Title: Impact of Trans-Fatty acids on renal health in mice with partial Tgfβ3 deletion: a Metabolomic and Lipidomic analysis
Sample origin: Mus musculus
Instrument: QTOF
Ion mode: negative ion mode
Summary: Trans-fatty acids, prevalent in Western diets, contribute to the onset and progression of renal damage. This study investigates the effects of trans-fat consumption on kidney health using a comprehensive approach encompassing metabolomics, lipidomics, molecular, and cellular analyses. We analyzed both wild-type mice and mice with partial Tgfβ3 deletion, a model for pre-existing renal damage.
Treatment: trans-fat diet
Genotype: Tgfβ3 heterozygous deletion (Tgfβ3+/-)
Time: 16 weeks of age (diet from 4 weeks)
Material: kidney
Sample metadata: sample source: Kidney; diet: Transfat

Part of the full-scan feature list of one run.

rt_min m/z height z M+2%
30.28 219.967 8.8e2 - -
30.30 204.956 1.1e3 - -
30.30 114.949 9.7e2 - -
30.30 233.930 9.1e2 - -
30.30 158.938 8.4e2 - -
30.31 254.987 9.7e2 - -
30.33 174.878 1.3e3 - -
30.35 324.891 1.1e3 - -
30.35 165.041 9.9e2 - -
30.36 398.886 1.1e3 - -
30.38 375.843 9.5e2 - -
30.40 170.871 1.1e3 - -
30.40 278.911 1.0e3 - -
30.41 532.018 1.4e3 - -
30.41 262.861 1.3e3 - -
30.41 105.014 8.5e2 - -
30.41 327.185 8.4e2 - -
30.43 322.887 1.1e3 - -
30.43 397.227 8.5e2 - -
30.45 248.902 8.7e2 - -
30.46 154.991 1.4e3 - -
30.48 146.962 2.2e3 - -
30.48 318.979 1.2e3 - -
30.48 188.943 9.2e2 - -
30.48 96.939 9.1e2 - -
30.48 1024.937 8.8e2 - -
30.48 796.796 8.4e2 - -
30.50 176.952 2.6e3 - -
30.50 447.973 1.2e3 - -
30.50 134.961 9.6e2 - -
30.50 521.991 9.1e2 - -
30.51 114.949 9.1e2 - -
30.51 219.950 8.9e2 - -
30.53 254.934 1.8e3 - -
30.53 180.908 1.6e3 - -
30.53 263.871 9.6e2 - -
30.55 355.029 1.9e3 - -
30.55 375.951 1.7e3 - -
30.55 152.900 1.0e3 - -
30.56 362.942 2.4e3 - -
30.56 265.971 1.0e3 - -
30.56 704.974 9.3e2 - -
30.56 93.035 8.6e2 - -
30.58 118.980 1.3e3 - -
30.58 596.006 9.7e2 - -
30.58 217.952 8.8e2 - -
30.60 203.941 9.6e2 - -
30.61 131.996 9.6e2 - -
30.61 206.942 8.9e2 - -
30.61 371.901 8.7e2 - -
30.63 152.901 1.1e3 - -
30.65 144.923 9.8e2 - -
30.65 628.965 9.1e2 - -
30.66 233.945 8.4e2 - -
30.68 138.907 1.2e3 - -
30.68 356.924 9.1e2 - -
30.68 1140.932 8.7e2 - -
30.70 160.842 1.6e3 - -
30.70 204.956 1.3e3 - -
30.70 324.886 1.2e3 - -
30.70 178.977 1.2e3 - -
30.70 134.988 8.7e2 - -
30.70 94.923 8.6e2 - -
30.71 462.973 9.1e2 - -
30.73 322.889 1.1e3 - -
30.73 114.949 1.0e3 - -
30.73 178.992 1.0e3 - -
30.73 236.929 9.5e2 - -
30.75 172.867 1.1e3 - -
30.76 374.955 1.3e3 - -
30.76 94.981 1.1e3 - -
30.76 806.971 1.0e3 - -
30.76 219.967 9.7e2 - -
30.76 291.885 9.5e2 - -
30.80 297.901 9.5e2 - -
30.81 182.898 1.1e3 - -
30.81 248.904 8.5e2 - -
30.83 370.002 1.2e3 - -
30.83 439.889 1.1e3 - -
30.83 147.011 1.1e3 - -
30.83 596.006 1.0e3 - -
30.83 424.911 1.0e3 - -
30.83 262.914 8.7e2 - -
30.85 338.985 2.1e3 - -
30.85 328.956 1.8e3 - -
30.85 137.900 1.2e3 - -
30.86 778.955 9.6e2 - -
30.86 926.948 8.5e2 - -
30.88 338.874 2.5e3 - -
30.88 278.989 1.6e3 - -
30.88 178.977 1.3e3 - -
30.88 310.961 8.9e2 - -
30.90 329.029 1.2e3 - -
30.90 710.965 8.7e2 - -
30.90 646.972 8.6e2 - -
30.91 160.984 2.8e3 - -
30.91 322.893 1.0e3 - -
30.91 1051.942 9.6e2 1 -
30.91 706.960 8.7e2 - -
30.93 248.899 8.6e2 - -
30.95 180.914 1.6e3 - -
30.95 228.964 1.4e3 - -
30.95 163.978 9.2e2 - -
30.95 139.006 8.4e2 - -
30.96 116.997 1.8e3 - -
30.96 129.867 1.2e3 - -
30.96 203.941 9.3e2 - -
30.96 229.916 8.9e2 - -
30.98 327.184 8.7e2 - -
31.00 134.961 1.1e3 - -
31.00 114.949 8.4e2 - -
31.00 459.002 8.4e2 - -
31.01 322.889 1.3e3 - -
31.01 290.936 1.2e3 - -
31.01 119.946 1.1e3 - -
31.03 139.891 8.5e2 - -
31.05 160.976 2.8e3 - -
31.06 458.001 1.8e3 - -
31.06 225.898 1.1e3 - -
31.06 255.009 1.0e3 - -
31.08 178.952 1.5e3 - -
31.08 472.968 8.7e2 - -
31.10 227.968 1.0e3 - -
31.10 379.157 8.7e2 - -
31.11 221.025 1.0e3 - -
31.11 93.036 9.0e2 - -
31.13 294.991 1.6e3 - -
31.13 235.999 1.4e3 - -
31.13 151.894 1.0e3 - -
31.13 188.946 1.0e3 - -
31.13 278.912 9.5e2 - -
31.15 204.956 1.2e3 - -
31.18 179.013 9.8e2 - -
31.18 262.912 9.2e2 - -
31.21 248.904 8.6e2 - -
31.26 120.938 2.1e3 - -
31.28 147.940 1.1e3 - -
31.28 178.992 1.0e3 - -
31.28 473.285 9.6e2 - -
31.30 406.862 1.4e3 - -
31.30 522.967 9.7e2 - -
31.31 152.979 9.6e2 - -
31.31 176.909 9.2e2 - -
31.33 146.960 2.4e3 - -
31.35 806.977 1.2e3 - -
31.35 151.895 1.1e3 - -
31.35 174.997 9.4e2 - -
31.35 163.926 9.2e2 - -
31.35 150.961 8.5e2 - -
31.36 290.937 1.2e3 - -
31.36 93.035 9.5e2 - -
31.36 134.988 9.2e2 - -
31.36 172.868 8.8e2 - -
31.38 160.985 2.6e3 - -
31.38 131.951 2.2e3 - -
31.38 123.005 1.2e3 - -
31.38 152.899 8.6e2 - -
31.41 209.927 1.5e3 - -
31.41 294.989 1.5e3 - -
31.41 219.967 1.0e3 - -
31.41 104.958 1.0e3 - -
31.41 296.990 9.9e2 - -
31.43 304.983 1.0e3 - -
31.45 118.943 8.8e2 - -
31.45 200.941 8.7e2 - -
31.46 136.863 1.7e3 - -
31.46 204.955 1.3e3 - -
31.46 1024.941 9.2e2 - -
31.48 98.939 1.8e3 - -
31.48 460.984 9.0e2 - -
31.48 778.956 8.4e2 - -
31.50 188.949 1.1e3 - -
31.50 266.151 1.0e3 - -
31.50 213.915 9.5e2 - -
31.51 1054.954 1.0e3 - -
31.51 305.919 9.8e2 - -
31.53 180.900 2.2e3 - -
31.55 129.937 9.6e2 - -
31.56 728.958 8.4e2 - -
31.58 165.041 1.0e3 - -
31.58 225.898 8.7e2 - -
31.60 275.905 1.4e3 - -
31.60 165.939 8.7e2 - -
31.61 238.933 9.6e2 - -
31.63 148.954 1.6e3 - -
31.63 447.974 9.3e2 - -
31.63 422.970 8.5e2 - -
31.65 231.931 1.2e3 - -
31.65 94.920 1.2e3 - -
31.65 578.968 9.5e2 - -
31.68 131.969 1.1e3 - -
31.68 147.940 8.6e2 - -
31.68 272.960 8.5e2 - -
31.70 99.945 1.7e3 - -
31.70 293.987 1.1e3 - -
31.71 129.867 1.2e3 - -
31.71 474.978 1.1e3 - -
31.71 105.014 1.0e3 - -
31.71 188.946 1.0e3 - -
31.71 233.930 8.5e2 - -
31.73 236.929 9.6e2 - -
31.73 255.010 9.2e2 - -
31.73 233.937 8.8e2 - -
31.73 654.978 8.4e2 - -
31.75 294.990 1.7e3 - -
31.76 160.989 3.2e3 - -
31.78 152.899 9.4e2 - -
31.78 340.204 9.1e2 - -
31.78 264.999 8.7e2 - -
31.80 178.993 9.1e2 - -
31.80 163.978 8.5e2 - -
31.81 110.981 3.0e3 - -
31.81 266.152 1.2e3 - -
31.81 352.920 8.5e2 - -
31.83 258.982 1.3e3 - -
31.83 411.880 9.3e2 - -
31.83 646.971 8.4e2 - -
31.85 297.901 1.2e3 - -
31.86 207.920 8.6e2 - -
31.90 365.889 1.3e3 - -
31.91 94.918 1.3e3 - -
31.91 294.988 1.0e3 - -
31.91 1024.947 1.0e3 - -
31.93 152.978 9.0e2 - -
31.95 996.946 1.1e3 - -
31.95 368.892 8.6e2 - -
31.95 1046.943 8.5e2 - -
31.98 224.997 9.4e2 - -
32.00 284.931 8.7e2 - -
32.03 157.010 1.3e3 - -
32.03 371.901 1.1e3 - -
32.05 575.862 8.6e2 - -
32.10 397.227 9.1e2 - -
32.10 589.901 9.0e2 - -
32.13 439.888 1.3e3 - -
32.13 254.925 1.1e3 - -
32.13 566.902 9.9e2 - -
32.15 104.955 1.2e3 - -
32.16 160.976 2.2e3 - -
32.16 430.928 1.3e3 - -
32.16 213.016 8.4e2 - -
32.16 521.914 8.4e2 - -
32.20 507.875 1.0e3 - -
32.21 779.822 8.6e2 - -
32.23 464.879 1.1e3 - -
32.23 322.904 9.6e2 - -
32.25 196.921 2.0e3 - -
32.25 806.970 1.2e3 - -
32.25 113.989 1.1e3 - -
32.25 711.837 9.4e2 - -
32.25 657.887 9.4e2 - -
32.25 353.926 8.7e2 - -
32.28 89.025 1.3e3 - -
32.28 892.945 9.5e2 - -
32.28 578.867 8.9e2 - -
32.30 860.844 1.7e3 - -
32.31 792.858 2.8e3 1 -
32.31 928.831 1.3e3 - -
32.31 870.800 1.1e3 - -
32.33 224.997 1.1e3 - -
32.33 498.915 9.1e2 - -
32.33 400.884 8.9e2 - -
32.35 643.849 1.1e3 - -
32.35 804.814 9.2e2 - -
32.35 262.912 9.0e2 - -
32.35 996.818 8.9e2 - -
32.36 666.840 2.0e3 - -
32.36 938.786 1.0e3 - -
32.36 1026.941 9.6e2 - -
32.36 738.824 9.3e2 - -
32.38 164.895 2.5e3 - -
32.38 718.853 2.0e3 - -
32.38 736.826 1.4e3 - -
32.38 670.836 1.2e3 - -
32.38 532.865 9.5e2 - -
32.40 534.862 1.1e3 - -
32.41 194.923 3.0e3 - -
32.41 634.889 1.1e3 - -
32.43 734.826 1.7e3 - -
32.43 466.874 1.2e3 - -
32.43 258.981 1.1e3 - -
32.43 922.814 9.6e2 - -
32.43 332.896 9.3e2 - -
32.45 192.929 2.7e3 - -
32.45 144.897 2.3e3 - -
32.45 786.840 1.5e3 - -
32.45 802.812 1.4e3 - -
32.45 872.799 8.5e2 - -
32.46 854.827 1.4e3 - -
32.46 668.840 1.2e3 - -
32.46 140.996 8.8e2 - -
32.48 514.893 2.8e3 - -
32.48 396.891 2.7e3 - -
32.48 582.880 2.5e3 - -
32.48 650.867 2.3e3 - -
32.48 398.886 1.9e3 - -
32.48 600.853 1.3e3 - -
32.48 317.952 9.6e2 - -
32.50 294.953 2.7e3 1 26
32.50 360.989 9.3e2 - -
32.50 276.961 8.6e2 - -
32.51 602.849 1.2e3 - -
32.51 250.145 1.2e3 - -
32.51 148.918 1.1e3 - -
32.53 201.941 2.3e3 - -
32.53 260.917 1.2e3 - -
32.56 159.894 3.2e3 - -
32.56 330.898 1.7e3 - -
32.56 458.864 9.1e2 - -
32.58 144.943 1.5e3 - -
32.58 219.951 8.5e2 - -
32.60 104.996 1.7e3 - -
32.60 660.972 1.5e3 - -
32.60 191.931 1.2e3 - -
32.60 1024.949 1.0e3 - -
32.60 1163.713 9.1e2 - -
32.60 460.861 8.8e2 - -
32.60 260.996 8.5e2 - -
32.60 476.830 8.4e2 - -
32.61 258.916 3.1e3 - -
32.61 462.878 2.1e3 - -
32.61 148.954 1.2e3 - -
32.61 272.866 8.9e2 - -
32.61 274.864 8.8e2 - -
32.63 460.984 1.4e3 - -
32.63 147.941 1.3e3 - -
32.63 860.960 1.0e3 - -
32.63 178.911 9.8e2 - -
32.63 324.990 9.4e2 - -
32.63 132.979 9.3e2 - -
32.63 676.796 8.8e2 - -
32.63 474.836 8.5e2 - -
32.65 145.895 1.6e3 - -
32.65 325.905 1.5e3 - -
32.65 139.892 1.4e3 - -
32.65 410.987 1.1e3 - -
32.65 728.810 1.1e3 - -
32.65 942.942 1.0e3 - -
32.65 810.963 9.5e2 - -
32.65 274.992 8.7e2 - -
32.66 254.986 1.8e3 - -
32.66 203.941 1.7e3 - -
32.66 174.908 1.2e3 - -
32.66 412.980 1.1e3 - -
32.66 431.091 1.0e3 - -
32.66 310.994 8.6e2 - -
32.68 202.940 2.6e3 - -
32.68 560.978 2.1e3 - -
32.68 510.981 2.0e3 - -
32.68 610.975 2.0e3 - -
32.68 188.947 1.7e3 - -
32.68 137.024 1.7e3 - -
32.68 304.983 1.6e3 - -
32.68 1194.922 1.6e3 - -
32.68 792.952 1.6e3 - -
32.68 241.052 1.5e3 - -
32.68 225.055 1.5e3 - -
32.68 424.984 1.4e3 - -
32.68 374.987 1.4e3 - -
32.68 257.919 1.4e3 - -
32.68 149.024 1.3e3 - -
32.68 128.933 1.3e3 - -
32.68 574.971 1.3e3 - -
32.68 57.962 1.2e3 - -
32.68 576.973 1.2e3 - -
32.68 217.952 1.1e3 - -
32.70 143.898 2.4e3 - -
32.70 135.045 2.3e3 - -
32.70 456.861 1.7e3 - -
32.70 212.048 1.5e3 - -
32.70 462.975 1.4e3 - -
32.70 211.076 1.3e3 - -
32.70 842.948 1.2e3 - -
32.70 354.980 1.2e3 - -
32.70 179.071 1.2e3 - -
32.70 147.045 1.1e3 - -
32.70 926.949 1.1e3 - -
32.70 660.823 1.1e3 - -
32.70 271.061 1.1e3 - -
32.70 331.099 1.0e3 - -
32.70 906.947 9.3e2 - -
32.70 363.123 9.2e2 - -
32.70 390.982 9.0e2 - -
32.71 333.077 3.1e3 - -
32.71 390.005 2.6e3 - -
32.71 272.959 2.4e3 - -
32.71 70.999 2.3e3 - -
32.71 86.977 2.0e3 - -
32.71 308.907 1.9e3 - -
32.71 278.913 1.7e3 - -
32.71 388.873 1.6e3 - -
32.71 424.911 1.6e3 - -
32.71 322.888 1.6e3 - -
32.71 524.849 1.5e3 - -
32.71 492.899 1.3e3 - -
32.71 592.835 1.3e3 - -
32.71 257.082 1.1e3 - -
32.71 404.978 1.1e3 - -
32.71 276.897 1.1e3 - -
32.71 173.909 1.1e3 - -
